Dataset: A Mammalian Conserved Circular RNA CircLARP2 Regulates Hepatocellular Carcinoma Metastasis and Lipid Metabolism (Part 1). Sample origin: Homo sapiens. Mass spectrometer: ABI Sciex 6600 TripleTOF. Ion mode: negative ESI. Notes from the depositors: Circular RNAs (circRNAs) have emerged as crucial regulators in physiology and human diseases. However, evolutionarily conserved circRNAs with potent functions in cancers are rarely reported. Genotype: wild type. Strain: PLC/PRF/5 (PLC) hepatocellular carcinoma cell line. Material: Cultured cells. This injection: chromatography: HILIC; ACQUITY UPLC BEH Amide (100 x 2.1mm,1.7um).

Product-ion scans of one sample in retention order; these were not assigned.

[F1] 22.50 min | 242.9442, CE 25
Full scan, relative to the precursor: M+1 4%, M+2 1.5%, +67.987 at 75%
MZ 174.956 INT 999 | MZ 146.961 INT 267

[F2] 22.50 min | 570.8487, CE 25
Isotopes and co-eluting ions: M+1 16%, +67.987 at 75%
MZ 304.915 INT 999 | MZ 434.874 INT 341 | MZ 174.956 INT 335 | MZ 288.939 INT 52

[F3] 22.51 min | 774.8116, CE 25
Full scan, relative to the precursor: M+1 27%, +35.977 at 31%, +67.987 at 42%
MZ 434.875 INT 999 | MZ 304.915 INT 878 | MZ 112.985 INT 353 | MZ 174.956 INT 239 | MZ 570.791 INT 218 | MZ 190.842 INT 188 | MZ 471.110 INT 182 | MZ 700.854 INT 177 | MZ 609.590 INT 164 | MZ 319.784 INT 160 | MZ 300.938 INT 150

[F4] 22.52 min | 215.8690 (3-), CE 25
MZ 157.863 INT 999 | MZ 125.873 INT 909 | MZ 301.908 INT 55 | MZ 171.237 INT 49 | MZ 122.891 INT 43 | MZ 236.855 INT 41 | MZ 112.303 INT 41

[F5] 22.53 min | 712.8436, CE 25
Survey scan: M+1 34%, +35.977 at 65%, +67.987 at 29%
MZ 304.915 INT 999 | MZ 174.957 INT 223 | MZ 214.865 INT 202 | MZ 112.985 INT 196 | MZ 440.832 INT 194 | MZ 372.903 INT 184 | MZ 508.817 INT 158 | MZ 102.956 INT 86 | MZ 464.955 INT 70

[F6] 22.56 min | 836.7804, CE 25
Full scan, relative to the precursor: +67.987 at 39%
MZ 304.916 INT 999 | MZ 112.985 INT 848 | MZ 434.873 INT 837 | MZ 174.956 INT 822 | MZ 215.020 INT 730 | MZ 215.040 INT 674 | MZ 564.826 INT 618 | MZ 413.424 INT 523 | MZ 301.909 INT 478 | MZ 360.292 INT 467 | MZ 331.002 INT 462

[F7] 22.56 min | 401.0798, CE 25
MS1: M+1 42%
MZ 112.985 INT 999 | MZ 331.113 INT 930 | MZ 248.904 INT 639 | MZ 357.091 INT 623 | MZ 264.937 INT 539 | MZ 313.099 INT 508 | MZ 333.004 INT 353 | MZ 174.956 INT 277 | MZ 264.875 INT 277 | MZ 153.008 INT 222

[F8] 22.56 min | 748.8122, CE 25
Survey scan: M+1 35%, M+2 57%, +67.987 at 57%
MZ 408.878 INT 999 | MZ 476.861 INT 630 | MZ 112.985 INT 458 | MZ 278.916 INT 355 | MZ 272.810 INT 267 | MZ 174.957 INT 263 | MZ 604.082 INT 258 | MZ 189.928 INT 213 | MZ 344.964 INT 186

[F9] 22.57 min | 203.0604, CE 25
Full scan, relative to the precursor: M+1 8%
MZ 161.013 INT 999 | MZ 203.060 INT 237 | MZ 118.966 INT 87 | MZ 114.938 INT 53 | MZ 158.997 INT 49 | MZ 156.999 INT 40

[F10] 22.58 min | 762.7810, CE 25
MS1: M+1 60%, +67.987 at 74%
MZ 112.985 INT 999 | MZ 134.221 INT 312 | MZ 562.717 INT 309 | MZ 85.059 INT 256

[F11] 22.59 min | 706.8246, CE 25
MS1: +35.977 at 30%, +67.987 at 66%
MZ 304.916 INT 999 | MZ 434.875 INT 823 | MZ 174.956 INT 268 | MZ 112.985 INT 224 | MZ 434.814 INT 98 | MZ 440.838 INT 89 | MZ 225.818 INT 87 | MZ 502.866 INT 85 | MZ 670.413 INT 84 | MZ 146.873 INT 83 | MZ 340.177 INT 81 | MZ 317.699 INT 81 | MZ 496.393 INT 76 | MZ 230.856 INT 75 | MZ 227.802 INT 74 | MZ 191.215 INT 71

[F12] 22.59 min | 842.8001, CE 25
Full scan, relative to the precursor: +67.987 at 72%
MZ 434.874 INT 999 | MZ 213.934 INT 841 | MZ 304.916 INT 688 | MZ 301.910 INT 490 | MZ 112.985 INT 485 | MZ 213.913 INT 359 | MZ 655.611 INT 302 | MZ 231.740 INT 294 | MZ 125.934 INT 289 | MZ 346.926 INT 285 | MZ 116.061 INT 280 | MZ 85.053 INT 268

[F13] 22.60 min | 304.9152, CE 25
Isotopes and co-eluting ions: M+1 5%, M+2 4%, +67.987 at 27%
MZ 174.956 INT 999 | MZ 146.961 INT 166 | MZ 304.915 INT 35

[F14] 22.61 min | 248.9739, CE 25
MZ 248.974 INT 999 | MZ 112.985 INT 818 | MZ 180.911 INT 739 | MZ 198.922 INT 49 | MZ 152.917 INT 34 | MZ 180.973 INT 26

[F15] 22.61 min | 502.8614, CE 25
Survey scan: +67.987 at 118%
MZ 304.915 INT 999 | MZ 174.956 INT 463 | MZ 434.874 INT 153 | MZ 304.954 INT 61 | MZ 366.895 INT 42 | MZ 288.938 INT 34

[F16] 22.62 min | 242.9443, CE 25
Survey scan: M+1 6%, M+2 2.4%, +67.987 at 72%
MZ 174.956 INT 999 | MZ 146.961 INT 268

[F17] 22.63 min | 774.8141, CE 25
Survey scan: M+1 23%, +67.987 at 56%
MZ 434.872 INT 999 | MZ 304.915 INT 833 | MZ 112.985 INT 393 | MZ 174.956 INT 199 | MZ 445.969 INT 197 | MZ 754.092 INT 189 | MZ 502.865 INT 180 | MZ 355.236 INT 156

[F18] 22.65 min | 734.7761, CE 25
MZ 112.985 INT 999 | MZ 174.956 INT 655 | MZ 462.822 INT 456 | MZ 671.758 INT 411 | MZ 109.003 INT 341 | MZ 83.865 INT 334

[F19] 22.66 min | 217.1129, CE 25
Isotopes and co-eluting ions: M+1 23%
MZ 175.065 INT 999 | MZ 96.959 INT 396 | MZ 146.961 INT 300 | MZ 127.870 INT 278 | MZ 159.860 INT 278 | MZ 170.884 INT 218 | MZ 214.176 INT 172 | MZ 133.018 INT 170 | MZ 148.949 INT 167 | MZ 217.113 INT 149 | MZ 148.958 INT 147 | MZ 87.008 INT 99 | MZ 154.899 INT 75 | MZ 173.050 INT 71 | MZ 194.071 INT 49 | MZ 173.888 INT 46

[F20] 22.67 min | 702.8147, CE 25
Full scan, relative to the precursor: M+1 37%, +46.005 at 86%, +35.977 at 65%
MZ 112.985 INT 999 | MZ 304.915 INT 789 | MZ 294.887 INT 684 | MZ 174.956 INT 490 | MZ 278.915 INT 469 | MZ 498.785 INT 356 | MZ 362.880 INT 339 | MZ 93.998 INT 262

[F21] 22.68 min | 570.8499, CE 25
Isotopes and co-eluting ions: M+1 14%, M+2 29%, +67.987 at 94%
MZ 304.915 INT 999 | MZ 174.956 INT 382 | MZ 434.874 INT 316 | MZ 112.985 INT 44 | MZ 136.852 INT 32 | MZ 220.871 INT 30

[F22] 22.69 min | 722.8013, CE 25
MZ 304.914 INT 999 | MZ 112.985 INT 528 | MZ 174.955 INT 363 | MZ 434.877 INT 322 | MZ 382.878 INT 273 | MZ 221.915 INT 204 | MZ 215.881 INT 199 | MZ 405.777 INT 196 | MZ 93.065 INT 195 | MZ 170.032 INT 183

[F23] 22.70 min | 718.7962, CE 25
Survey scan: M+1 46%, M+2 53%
MZ 446.850 INT 999 | MZ 174.957 INT 992 | MZ 242.945 INT 945 | MZ 378.860 INT 897 | MZ 213.836 INT 765 | MZ 304.917 INT 661 | MZ 213.858 INT 645 | MZ 112.985 INT 573 | MZ 514.830 INT 529 | MZ 565.965 INT 476 | MZ 310.935 INT 463 | MZ 281.329 INT 373 | MZ 541.365 INT 349 | MZ 92.055 INT 313

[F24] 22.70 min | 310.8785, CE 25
MZ 174.956 INT 999 | MZ 242.944 INT 145 | MZ 282.878 INT 80

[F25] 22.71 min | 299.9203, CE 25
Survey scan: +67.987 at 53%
MZ 187.942 INT 999 | MZ 214.155 INT 545 | MZ 214.134 INT 321 | MZ 150.761 INT 242 | MZ 85.769 INT 228 | MZ 75.190 INT 216 | MZ 136.709 INT 215

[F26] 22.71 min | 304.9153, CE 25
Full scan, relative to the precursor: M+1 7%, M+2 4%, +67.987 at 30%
MZ 174.956 INT 999 | MZ 146.961 INT 164 | MZ 304.915 INT 38

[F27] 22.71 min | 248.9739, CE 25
MZ 248.974 INT 999 | MZ 112.985 INT 766 | MZ 180.910 INT 568 | MZ 198.921 INT 43 | MZ 220.908 INT 26

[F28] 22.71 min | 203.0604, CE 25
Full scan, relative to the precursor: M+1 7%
MZ 161.013 INT 999 | MZ 203.061 INT 256 | MZ 118.966 INT 90 | MZ 158.997 INT 49 | MZ 156.999 INT 48 | MZ 114.938 INT 46

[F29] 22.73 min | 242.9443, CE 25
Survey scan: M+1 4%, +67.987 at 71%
MZ 174.956 INT 999 | MZ 146.961 INT 263

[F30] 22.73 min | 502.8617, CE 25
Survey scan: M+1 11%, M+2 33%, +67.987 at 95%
MZ 304.915 INT 999 | MZ 174.956 INT 508 | MZ 434.877 INT 156 | MZ 366.897 INT 36
